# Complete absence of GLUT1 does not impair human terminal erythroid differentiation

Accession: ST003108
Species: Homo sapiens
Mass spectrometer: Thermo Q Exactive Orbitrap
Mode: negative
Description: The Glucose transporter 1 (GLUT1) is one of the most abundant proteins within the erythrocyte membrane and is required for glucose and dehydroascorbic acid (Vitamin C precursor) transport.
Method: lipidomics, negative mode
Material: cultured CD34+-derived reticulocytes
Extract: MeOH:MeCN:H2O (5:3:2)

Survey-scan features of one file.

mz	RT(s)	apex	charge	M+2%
973.5216	169	5.2e4	-	-
341.3061	169	5.1e4	-	-
419.3533	169	5.0e4	-	-
830.5186	169	4.7e4	-	-
851.5332	169	4.5e4	-	-
716.4878	169	4.5e4	-	-
486.2573	169	4.1e4	-	-
474.2574	169	3.8e4	-	-
917.5413	169	3.5e4	-	-
471.2423	169	3.3e4	-	-
997.5217	169	3.0e4	-	-
498.2581	169	2.7e4	-	-
225.1492	169	2.7e4	-	-
490.7540	169	2.3e4	-	-
908.6261	169	2.1e4	-	-
860.5663	169	7.5e4	1	-
921.6271	169	6.8e4	1	-
636.4253	169	4.5e4	-	-
159.0652	169	3.0e4	-	-
508.3390	169	2.5e4	-	-
842.5196	170	1.4e5	-	-
873.5151	170	1.1e5	1	-
559.3463	170	9.3e4	1	-
840.5035	170	4.4e4	1	-
542.3697	170	3.1e4	-	-
919.5586	170	2.6e4	-	-
802.5244	170	2.6e4	-	-
166.0395	170	2.3e4	-	-
768.4834	170	2.2e4	-	-
441.1957	170	1.3e5	1	-
501.2172	170	1.1e5	-	-
461.3488	170	1.1e5	-	-
507.3510	170	1.0e5	-	-
515.3743	170	9.3e4	-	-
925.5211	170	6.8e4	-	-
775.5623	170	6.8e4	-	-
427.2342	170	6.6e4	-	-
832.5345	170	5.5e4	1	-
314.0778	170	5.0e4	-	-
962.6342	170	4.6e4	1	-
431.3531	170	4.6e4	-	-
731.4878	170	3.1e4	-	-
298.0462	170	3.0e4	-	-
508.3562	171	1.3e5	-	-
407.2654	171	7.0e4	-	-
1026.5812	171	6.3e4	1	-
627.4639	171	5.8e4	-	-
746.4987	171	5.3e4	1	-
462.2574	171	4.8e4	-	-
662.4410	171	4.5e4	-	-
499.2663	171	4.1e4	-	-
527.3950	171	3.9e4	-	-
975.5363	171	3.9e4	-	-
963.5847	171	3.6e4	1	-
868.5347	171	3.2e4	-	-
295.2643	171	1.9e5	-	-
445.3327	171	1.2e5	-	-
650.4410	171	9.7e4	1	-
487.2662	171	3.9e4	-	-
803.5941	171	3.6e4	-	-
1123.5683	171	2.8e4	-	-
255.1351	171	2.2e4	-	-
395.2440	172	1.0e5	-	-
746.4626	172	6.5e4	-	-
773.5184	172	2.5e4	-	-
299.0439	172	2.3e4	-	-
241.1081	172	2.2e4	-	-
220.1464	172	2.2e4	-	-
145.0859	172	1.8e4	-	-
190.8586	172	1.3e5	-	-
192.8557	172	8.8e4	-	-
534.3560	172	4.5e4	-	-
165.8364	172	4.2e4	-	-
163.8393	172	4.0e4	-	-
168.0017	172	3.3e4	-	-
421.3325	172	3.1e4	-	-
285.2073	172	2.7e4	-	-
288.9952	172	2.1e4	-	-
216.8799	173	1.3e5	-	-
470.2611	173	1.1e5	1	-
156.9800	173	1.1e5	-	-
1019.5206	173	9.4e4	-	-
515.2145	173	7.1e4	-	-
218.8760	173	6.7e4	-	-
313.0423	173	6.2e4	-	-
1016.6209	173	5.1e4	-	-
473.2831	173	3.6e4	-	-
217.8777	173	1.4e5	-	-
144.8652	173	9.4e4	-	-
495.3689	173	6.2e4	-	-
551.4681	173	4.2e4	-	-
170.8323	173	4.1e4	-	-
945.5746	173	3.9e4	-	-
801.5786	173	3.4e4	-	-
952.5420	173	3.3e4	-	-
271.1186	173	3.1e4	-	-
375.1813	173	3.1e4	-	-
719.4215	173	3.1e4	-	-
315.1812	173	2.6e4	-	-
227.1286	173	2.4e4	-	-
